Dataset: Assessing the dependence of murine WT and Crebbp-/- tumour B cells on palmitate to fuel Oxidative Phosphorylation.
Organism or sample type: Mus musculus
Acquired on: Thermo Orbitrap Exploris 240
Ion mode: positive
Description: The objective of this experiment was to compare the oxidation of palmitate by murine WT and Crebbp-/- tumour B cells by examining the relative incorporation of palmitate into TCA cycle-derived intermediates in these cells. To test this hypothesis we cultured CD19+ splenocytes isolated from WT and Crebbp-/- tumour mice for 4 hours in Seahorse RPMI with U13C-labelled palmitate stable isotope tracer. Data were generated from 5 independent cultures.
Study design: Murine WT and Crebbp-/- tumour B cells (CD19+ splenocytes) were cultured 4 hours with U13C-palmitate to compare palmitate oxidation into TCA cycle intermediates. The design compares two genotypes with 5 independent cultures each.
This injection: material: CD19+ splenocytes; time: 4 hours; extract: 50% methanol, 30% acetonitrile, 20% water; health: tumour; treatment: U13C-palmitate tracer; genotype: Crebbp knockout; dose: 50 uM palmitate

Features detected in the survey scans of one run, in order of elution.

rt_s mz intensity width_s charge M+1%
758 706.226 8.0e4 8 - -
759 202.078 1.4e6 114 - -
760 174.087 1.3e5 13 - -
763 706.370 5.6e4 13 - -
764 212.138 7.4e4 21 - -
764 175.133 6.3e4 49 - -
765 275.091 1.2e5 135 - -
766 194.118 1.2e6 7 - -
769 161.107 3.5e5 68 - -
770 618.325 6.7e4 8 - -
772 194.118 1.3e6 8 - -
772 169.097 5.6e4 121 - -
773 118.086 8.0e5 24 - -
775 212.090 4.2e5 13 - -
775 705.940 7.8e4 12 - -
778 118.086 6.8e5 8 - -
778 710.221 2.8e5 5 - -
778 617.823 5.6e4 5 - -
779 186.124 4.6e5 15 - -
780 212.109 5.8e4 8 - -
781 621.444 1.5e5 5 - -
781 399.145 7.4e4 54 - -
782 828.758 6.0e4 14 - -
783 194.085 8.6e5 16 - -
783 186.124 4.0e5 7 - -
783 709.648 1.2e5 30 - -
787 621.194 1.2e5 14 - -
789 212.088 3.7e5 19 - -
789 827.756 6.6e4 11 - -
790 710.651 8.6e4 15 - -
790 137.984 6.1e4 40 - -
791 710.508 1.2e5 10 - -
792 118.086 6.7e5 14 - -
792 186.124 4.5e5 12 - -
792 617.949 6.9e4 12 - -
796 194.118 1.2e6 7 - -
796 621.068 6.2e4 15 - -
797 118.086 6.4e5 8 - -
797 710.364 1.7e5 18 - -
798 175.119 7.7e5 16 - -
798 139.018 2.0e5 267 - -
801 181.097 5.6e4 13 - -
802 828.591 1.2e5 19 - -
804 194.085 9.3e5 12 - -
804 118.086 6.3e5 4 - -
804 828.257 2.1e5 42 - -
804 198.906 6.5e4 176 - -
805 194.118 1.1e6 7 - -
805 123.040 2.7e5 240 - -
807 710.078 3.7e5 39 - -
810 709.935 4.0e5 24 - -
810 710.222 2.9e5 9 - -
810 827.922 2.2e5 13 2 71
811 709.792 4.3e5 12 - -
811 828.090 1.9e5 45 - -
812 194.085 9.3e5 9 - -
812 118.086 6.8e5 11 - -
812 621.068 1.2e5 5 2 95
813 212.088 3.8e5 26 - -
813 621.319 1.5e5 33 - -
814 186.124 4.7e5 15 - -
814 261.121 7.7e4 108 - -
814 621.695 7.0e4 16 - -
814 710.651 6.9e4 15 - -
816 175.133 6.8e4 19 - -
817 194.118 1.1e6 5 - -
817 827.755 1.1e5 6 - -
820 194.118 1.0e6 6 - -
823 118.086 7.0e5 10 - -
823 252.049 6.2e4 37 - -
824 194.085 9.5e5 14 - -
824 186.124 4.4e5 7 - -
825 194.118 1.1e6 7 - -
825 291.069 1.5e5 168 - -
826 102.055 3.5e5 12 - -
826 621.444 1.4e5 19 - -
827 128.082 1.7e5 274 - -
827 212.053 6.3e4 19 - -
827 617.823 5.6e4 5 - -
831 203.085 8.1e4 180 - -
832 212.099 8.8e5 5 - -
832 101.079 3.5e5 64 - -
833 186.124 4.6e5 5 - -
834 194.118 1.3e6 9 - -
834 194.085 1.0e6 17 - -
835 323.175 6.3e4 191 - -
835 185.092 6.3e4 120 - -
836 161.107 2.9e5 37 - -
836 144.066 6.2e4 148 - -
837 215.094 1.9e5 9 - -
839 118.086 6.6e5 27 - -
842 194.118 1.1e6 12 - -
842 186.124 4.3e5 4 - -
842 621.194 9.5e4 16 - -
843 198.001 6.6e4 82 - -
844 197.017 7.3e4 90 - -
845 351.938 5.6e4 108 - -
847 186.124 4.4e5 12 - -
847 198.124 1.4e5 187 - -
847 274.057 9.0e4 126 - -
847 252.049 6.0e4 16 - -
848 292.142 6.4e4 117 - -
849 212.107 1.0e5 33 - -
851 621.570 1.5e5 28 - -
851 621.444 1.1e5 6 - -
852 194.118 1.1e6 7 - -
852 446.169 1.9e5 126 - -
852 215.094 1.8e5 46 - -
853 273.960 8.1e4 57 - -
853 175.133 5.9e4 48 - -
854 194.085 8.9e5 9 - -
854 212.103 3.2e5 6 - -
854 251.054 7.4e4 86 - -
856 90.091 5.9e5 135 1 6
856 503.230 5.6e4 18 - -
857 621.695 7.2e4 15 - -
858 290.035 1.4e5 135 - -
858 511.733 1.3e5 53 - -
859 502.728 1.2e5 30 - -
860 90.091 5.5e5 25 - -
860 102.055 3.9e5 34 - -
861 194.085 8.9e5 9 - -
861 118.086 6.2e5 7 - -
861 212.089 3.7e5 21 - -
861 291.640 2.1e5 247 - -
861 119.070 7.1e4 343 - -
862 104.071 1.5e6 8 - -
862 186.124 4.2e5 5 - -
863 250.051 8.3e5 129 - -
863 212.089 3.6e5 24 - -
863 96.957 1.2e5 96 - -
864 252.049 8.1e4 27 - -
864 193.095 7.8e4 97 - -
865 194.118 1.1e6 13 - -
865 97.991 3.4e5 259 - -
866 118.086 5.8e5 6 - -
866 343.165 8.4e4 37 - -
866 512.235 6.6e4 68 - -
866 186.124 4.4e5 12 - -
866 447.161 1.1e5 122 - -
868 104.071 1.5e6 17 - -
868 212.052 6.6e4 57 - -
869 374.904 5.9e4 26 - -
870 445.165 1.3e6 96 - -
870 656.253 2.6e5 58 - -
870 175.133 6.1e4 24 - -
872 461.139 1.2e5 91 - -
873 122.006 7.9e4 61 - -
874 445.666 6.2e4 22 - -
876 212.138 7.2e4 44 - -
877 194.118 1.1e6 10 - -
877 212.101 3.2e5 18 - -
878 406.203 9.2e4 142 - -
879 194.085 9.4e5 20 - -
879 118.086 6.7e5 36 - -
879 657.256 7.1e4 69 - -
879 421.174 6.8e4 130 - -
880 406.189 4.4e5 94 - -
881 164.930 2.1e5 17 - -
882 467.147 5.7e4 23 - -
883 828.089 1.4e5 7 - -
883 263.146 9.7e4 51 - -
884 212.090 3.3e5 9 - -
884 406.691 1.5e5 59 - -
885 256.059 1.6e5 25 - -
885 397.184 1.4e5 64 - -
885 296.926 8.6e4 33 - -
885 238.898 6.0e4 20 - -
886 356.006 8.6e4 42 - -
886 244.902 5.6e4 18 - -
887 104.071 1.2e6 7 - -
887 194.118 1.1e6 11 - -
887 405.200 4.0e5 167 - -
887 119.040 5.9e4 73 - -
888 621.444 8.0e4 10 - -
888 362.898 6.4e4 15 - -
889 376.018 8.4e4 17 - -
889 140.972 6.5e4 22 - -
889 260.880 5.6e4 16 - -
890 128.954 9.1e5 11 - -
890 212.102 2.8e5 21 - -
890 216.066 8.5e4 63 - -
891 212.098 6.2e5 12 - -
891 162.929 1.8e5 34 - -
891 339.621 1.5e5 49 - -
891 212.104 1.3e5 17 - -
891 218.949 8.6e4 19 - -
891 120.972 6.7e4 33 - -
891 85.076 5.8e4 7 - -
892 104.071 1.0e6 11 - -
892 164.930 3.4e5 12 - -
892 144.927 6.0e4 22 - -
893 202.922 3.2e5 18 - -
893 186.944 1.7e5 18 - -
893 600.284 9.4e4 56 - -
893 340.041 6.5e4 20 - -
894 296.052 2.5e5 19 - -
894 362.023 1.9e5 15 - -
894 226.937 1.8e5 13 - -
894 180.964 1.1e5 10 - -
894 424.024 5.6e4 13 - -
894 186.912 3.1e5 15 - -
894 268.893 2.8e5 15 - -
894 226.904 2.6e5 10 - -
894 292.908 1.3e5 13 - -
894 484.896 1.2e5 9 - -
894 402.016 1.2e5 10 - -
894 358.880 1.1e5 9 - -
894 312.908 8.3e4 7 - -
894 250.892 6.6e4 10 - -
894 206.943 5.8e4 11 - -
894 530.816 5.6e4 10 - -
895 266.897 1.8e5 10 - -
895 308.886 1.5e5 9 - -
895 374.858 1.4e5 8 - -
895 378.879 7.8e4 9 - -
895 414.850 7.4e4 9 - -
895 460.841 6.5e4 9 - -
896 464.845 9.2e4 9 - -
896 398.873 6.2e4 14 - -
896 444.851 6.0e4 7 - -
896 440.829 5.6e4 7 - -
897 194.118 1.1e6 16 - -
897 546.793 7.2e4 9 - -
897 332.869 6.3e4 10 - -
898 186.124 4.2e5 9 - -
902 100.078 6.1e4 12 - -
902 316.188 5.6e4 12 - -
904 106.972 1.5e5 4 - -
904 582.273 7.3e4 49 - -
905 102.055 4.0e5 19 - -
907 163.133 8.2e4 89 - -
907 136.087 7.6e4 20 - -
908 340.866 9.9e4 8 - -
908 771.785 9.3e4 6 - -
908 340.894 7.9e4 5 - -
908 128.937 5.9e4 9 - -
909 234.909 4.3e5 7 - -
909 170.950 3.3e5 13 - -
909 645.811 1.4e5 8 - -
909 528.856 1.2e5 12 - -
909 318.913 1.1e5 13 - -
909 88.979 1.1e5 4 - -
909 625.789 8.8e4 11 - -
909 740.785 7.4e4 10 - -
909 250.178 6.0e4 28 - -
910 234.924 4.3e5 13 - -
910 274.920 3.5e5 13 - -
910 128.949 3.1e5 12 - -
910 168.951 3.0e5 11 - -
910 274.918 2.9e5 12 - -
910 354.896 2.4e5 9 - -
910 168.950 1.9e5 9 - -
910 340.895 1.7e5 10 - -
910 634.821 1.6e5 8 - -
910 128.974 1.4e5 14 - -
910 603.820 1.4e5 11 - -
910 488.843 1.2e5 7 - -
910 203.085 1.1e5 19 - -
910 729.794 8.8e4 12 - -
910 442.875 7.8e4 10 - -
910 845.278 7.6e4 7 - -
910 530.817 7.6e4 12 - -
910 209.973 7.2e4 13 - -
910 886.799 7.1e4 13 - -
910 100.039 6.0e4 7 - -
910 91.422 5.9e4 11 - -
910 462.147 5.6e4 48 - -
911 727.821 1.0e6 10 1 14
911 358.919 9.9e5 11 1 6
911 758.821 9.3e5 10 1 16
911 842.804 8.1e5 10 1 20
911 212.033 7.5e5 11 - -
911 685.830 6.1e5 10 1 14
911 789.822 4.6e5 8 1 10
911 663.848 3.3e5 9 - -
911 665.821 3.3e5 9 1 12
911 581.838 2.8e5 10 - -
911 873.804 2.7e5 9 1 24
911 728.323 2.6e5 7 2 55
911 802.785 2.3e5 8 - -
911 70.317 2.2e5 9 - -
911 717.332 2.2e5 7 - -
911 749.803 2.2e5 10 - -
911 718.803 1.9e5 6 - -
911 826.740 1.9e5 9 - -
911 166.975 1.9e5 17 - -
911 854.297 1.9e5 6 2 69
911 875.777 1.9e5 9 - -
911 697.323 1.3e5 9 2 62
911 497.856 1.1e5 9 - -
911 664.350 1.1e5 7 - -
911 77.206 1.0e5 9 - -
911 85.221 1.0e5 10 - -
911 292.908 9.5e4 17 - -
911 874.306 9.2e4 12 2 68
911 748.332 9.1e4 8 2 65
911 82.090 8.6e4 10 - -
911 813.776 8.6e4 18 - -
911 740.817 8.2e4 11 - -
911 792.296 8.0e4 14 - -
911 79.725 7.6e4 7 - -
911 541.820 7.5e4 6 - -
911 86.537 6.9e4 11 - -
911 98.311 6.4e4 13 - -
912 698.794 1.4e6 11 1 8
912 212.936 9.7e5 13 - -
912 636.793 9.5e5 11 1 8
912 811.804 8.0e5 10 1 24
912 769.812 7.9e5 10 1 15
912 760.794 7.6e5 9 1 10
912 592.805 5.8e5 11 - -
912 658.775 5.6e5 11 - -
912 782.776 4.8e5 11 - -
912 780.803 4.8e5 12 1 27
912 398.885 4.4e5 11 - -
912 705.839 3.8e5 10 1 19
912 895.786 3.8e5 7 - -
912 601.848 3.7e5 12 - -
912 764.739 3.0e5 6 - -
912 621.857 2.8e5 8 - -
912 623.830 2.8e5 10 - -
912 791.794 2.8e5 10 - -
912 801.314 2.4e5 9 2 139
912 759.323 2.0e5 11 2 72
912 812.305 1.9e5 8 2 101
912 885.296 1.8e5 11 2 109
912 79.648 1.7e5 11 - -
912 686.332 1.6e5 10 2 54
912 550.838 1.5e5 8 - -
912 781.305 1.4e5 13 2 90
912 266.897 1.4e5 11 - -
912 252.025 1.4e5 12 - -
912 317.916 1.2e5 8 - -
912 644.341 1.1e5 7 - -
912 466.856 1.1e5 6 - -
912 739.314 1.0e5 9 - -
912 708.314 9.4e4 5 - -
912 75.201 9.3e4 11 - -
912 896.288 8.8e4 13 - -
912 186.957 8.7e4 11 - -
912 250.949 8.2e4 10 - -
912 119.070 7.9e4 26 - -
912 125.071 7.7e4 262 - -
912 292.876 7.1e4 13 - -
912 834.788 6.5e4 7 - -
912 85.220 5.6e4 12 - -
913 822.795 1.3e6 10 1 14
913 674.839 8.0e5 8 1 14
913 853.795 6.6e5 11 1 19
913 442.901 6.5e5 12 1 6
913 314.903 6.5e5 12 - -
913 862.813 6.1e5 11 1 19
913 643.839 5.4e5 9 - -
913 106.972 4.3e5 16 - -
913 864.785 3.4e5 9 - -
913 844.777 2.7e5 8 - -
913 539.847 2.7e5 9 - -
913 707.812 2.6e5 11 - -
913 675.341 2.2e5 8 2 52
913 770.314 2.2e5 8 - -
913 843.306 2.0e5 12 2 80
913 194.084 1.8e5 4 - -
913 698.768 1.7e5 8 - -
913 72.759 1.7e5 9 - -
913 687.803 1.5e5 5 - -
913 823.296 1.4e5 10 2 134
913 706.341 1.4e5 11 2 51
913 226.994 1.3e5 6 - -
913 633.349 1.0e5 10 - -
913 76.076 1.0e5 22 - -
913 464.857 1.0e5 10 - -
913 832.315 1.0e5 14 2 103
913 252.932 9.2e4 5 - -
913 292.921 9.2e4 8 - -
913 886.768 8.9e4 12 - -
913 102.974 8.9e4 11 - -
913 192.159 8.3e4 105 - -
913 464.892 8.1e4 9 - -
913 655.331 7.8e4 8 - -
913 824.768 6.0e4 15 - -
913 173.078 5.8e4 17 - -
914 696.821 5.6e5 9 1 14
914 720.776 5.0e5 10 - -
914 612.839 4.2e5 9 - -
914 831.813 4.0e5 7 1 26
914 747.831 3.7e5 9 1 16
914 420.867 2.7e5 12 - -
914 590.857 2.3e5 10 - -
914 559.856 2.2e5 8 - -
914 742.758 1.6e5 8 - -
914 696.852 1.5e5 11 - -
914 128.933 1.4e5 12 - -
914 274.897 1.3e5 10 - -
914 579.866 1.2e5 10 - -
914 784.736 1.0e5 5 - -
914 771.785 9.8e4 7 - -
914 866.759 9.2e4 13 - -
914 855.767 9.0e4 13 - -
914 817.721 8.7e4 8 - -
